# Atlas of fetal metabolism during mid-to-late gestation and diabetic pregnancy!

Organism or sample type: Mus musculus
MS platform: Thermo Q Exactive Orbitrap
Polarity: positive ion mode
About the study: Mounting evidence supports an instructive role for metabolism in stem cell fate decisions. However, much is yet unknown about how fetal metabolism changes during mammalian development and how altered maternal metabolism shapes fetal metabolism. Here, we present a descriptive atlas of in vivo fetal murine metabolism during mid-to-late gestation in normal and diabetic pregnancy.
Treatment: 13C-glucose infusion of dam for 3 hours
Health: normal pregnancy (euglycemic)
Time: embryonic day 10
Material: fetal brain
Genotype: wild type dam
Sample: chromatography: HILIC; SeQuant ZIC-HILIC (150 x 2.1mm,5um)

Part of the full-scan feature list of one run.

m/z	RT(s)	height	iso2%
390.801	1023	1.4e4	-
818.677	1023	1.3e4	-
96.928	1027	1.7e5	-
160.955	1027	6.2e4	-
160.880	1027	5.0e4	-
276.831	1027	4.5e4	-
243.980	1027	4.5e4	-
222.901	1027	4.0e4	-
288.006	1027	3.6e4	-
338.831	1027	2.9e4	-
156.945	1027	2.6e4	-
198.923	1027	2.5e4	-
232.841	1027	2.5e4	-
466.777	1027	2.4e4	-
592.776	1027	2.3e4	-
362.811	1027	2.0e4	-
78.949	1027	1.9e4	-
880.679	1027	1.8e4	-
160.921	1027	1.8e4	-
94.954	1027	1.4e4	-
200.864	1027	1.3e4	-
774.714	1027	1.1e4	-
94.905	1027	9.8e3	-
112.980	1030	1.4e5	-
152.972	1030	7.2e4	-
89.069	1030	2.3e4	-
232.040	1030	2.3e4	-
722.758	1030	1.2e4	-
746.714	1030	1.1e4	-
669.775	1030	1.1e4	-
200.935	1030	1.0e4	-
257.149	1030	1.0e4	-
165.012	1030	1.0e4	-
192.159	1030	9.3e3	-
714.771	1037	1.1e4	-
144.975	1040	2.5e4	-
160.957	1040	9.5e3	-
118.050	1040	7.2e3	-
550.760	1054	7.0e3	-
277.094	1058	3.2e4	-
628.733	1058	1.9e4	-
528.778	1058	1.2e4	-
404.777	1058	1.0e4	-
690.734	1058	7.9e3	-
324.830	1058	6.3e3	-
118.073	1058	6.0e3	-
117.102	1058	6.0e3	-
128.071	1058	5.8e3	-
614.758	1058	5.8e3	-
650.716	1058	5.7e3	-
290.004	1058	5.5e3	-
203.223	1058	4.4e3	-
444.795	1061	2.7e4	-
382.796	1061	2.5e4	-
606.752	1061	2.4e4	-
506.796	1061	1.3e4	-
644.707	1061	1.0e4	-
728.689	1061	1.0e4	-
446.794	1061	9.3e3	-
544.751	1061	8.8e3	-
466.778	1061	8.2e3	-
812.672	1061	7.3e3	-
516.842	1061	6.3e3	-
384.793	1061	6.2e3	-
178.873	1065	6.9e4	-
298.813	1065	5.2e4	-
360.813	1065	3.8e4	-
276.831	1065	2.9e4	-
218.866	1065	2.7e4	-
232.842	1065	1.7e4	-
338.831	1065	1.6e4	-
460.769	1065	1.5e4	-
300.811	1065	1.4e4	-
422.814	1065	1.4e4	-
376.787	1065	1.2e4	-
622.726	1065	1.2e4	-
522.770	1065	1.0e4	-
362.811	1065	1.0e4	-
314.787	1065	1.0e4	-
398.770	1065	9.2e3	-
608.750	1065	8.6e3	-
278.829	1065	7.1e3	-
462.768	1065	6.4e3	-
238.891	1069	1.9e4	-
172.919	1069	1.4e4	-
320.836	1069	1.1e4	-
422.776	1069	1.1e4	-
254.864	1069	9.4e3	-
438.751	1069	8.0e3	-
238.875	1069	8.0e3	-
216.909	1069	6.7e3	-
360.828	1069	6.5e3	-
304.862	1069	6.4e3	-
282.880	1069	6.3e3	-
117.091	1069	5.4e3	-
276.856	1069	5.2e3	-
342.827	1069	5.1e3	-
218.891	1072	3.1e4	-
194.877	1072	2.1e4	-
340.829	1072	1.8e4	-
274.858	1072	1.6e4	-
250.843	1072	1.4e4	-
316.815	1072	1.2e4	-
356.804	1072	1.1e4	-
406.801	1072	1.1e4	-
220.889	1072	9.1e3	-
118.120	1072	7.7e3	-
212.852	1072	7.2e3	-
157.979	1072	6.2e3	-
488.745	1072	5.9e3	-
158.096	1072	5.3e3	-
212.912	1072	5.3e3	-
472.772	1072	4.7e3	-
180.102	1072	4.3e3	-
234.870	1076	2.7e4	-
137.980	1076	2.5e4	-
258.884	1076	2.3e4	-
152.920	1076	1.8e4	-
300.841	1076	1.7e4	-
153.958	1076	1.6e4	-
196.878	1076	1.5e4	-
174.896	1076	9.9e3	-
390.827	1076	7.8e3	-
316.867	1076	6.6e3	-
213.094	1079	2.0e4	-
228.196	1079	1.2e4	-
234.923	1079	1.0e4	-
211.957	1079	9.9e3	-
394.845	1079	8.5e3	-
212.138	1079	8.0e3	-
218.042	1079	7.7e3	-
112.931	1079	6.2e3	-
351.131	1079	6.1e3	-
212.941	1079	6.0e3	-
113.108	1079	5.7e3	-
260.882	1079	5.5e3	-
196.938	1079	5.5e3	-
139.978	1079	4.9e3	-
218.102	1079	3.6e3	-
209.069	1083	5.8e4	-
202.918	1083	4.5e4	20
218.895	1083	3.2e4	-
178.903	1083	2.7e4	-
142.026	1083	2.6e4	-
136.946	1083	2.6e4	-
242.910	1083	2.1e4	-
180.904	1083	1.8e4	-
158.922	1083	1.5e4	-
284.867	1083	1.5e4	-
219.929	1083	1.5e4	-
289.933	1083	1.0e4	-
175.119	1083	1.0e4	-
356.889	1083	9.2e3	-
235.957	1083	6.7e3	-
278.912	1083	6.7e3	-
454.812	1083	6.2e3	-
290.918	1083	5.7e3	-
400.880	1083	4.4e3	-
378.872	1087	9.1e3	-
312.899	1087	8.7e3	-
152.924	1087	4.9e3	-
276.886	1087	4.6e3	-
212.126	1090	2.7e4	-
438.838	1090	8.5e3	-
250.933	1090	6.1e3	-
390.876	1090	5.9e3	-
367.911	1090	4.1e3	-
296.917	1094	8.8e3	-
434.867	1094	5.5e3	-
156.981	1094	5.1e3	-
264.933	1094	5.1e3	-
189.123	1094	5.0e3	-
318.900	1094	4.2e3	-
226.936	1097	2.4e4	-
268.893	1097	1.4e4	-
234.917	1097	1.4e4	-
362.897	1097	1.0e4	-
184.961	1097	8.7e3	-
292.907	1097	8.3e3	-
484.894	1097	4.6e3	-
140.971	1101	2.9e4	-
206.943	1101	9.5e3	-
306.928	1101	6.0e3	-
186.912	1101	5.3e3	-
160.108	1101	4.5e3	-
123.117	1101	3.9e3	-
186.944	1104	5.8e4	-
212.014	1104	4.5e4	-
218.948	1104	1.9e4	-
406.887	1104	8.4e3	-
198.962	1104	8.2e3	-
118.053	1104	6.3e3	-
223.980	1104	5.1e3	-
101.060	1104	3.7e3	-
143.039	1108	1.3e5	-
120.972	1108	4.6e4	12
202.921	1108	4.5e4	-
162.929	1108	3.8e4	-
142.948	1108	3.3e4	-
340.915	1108	1.9e4	-
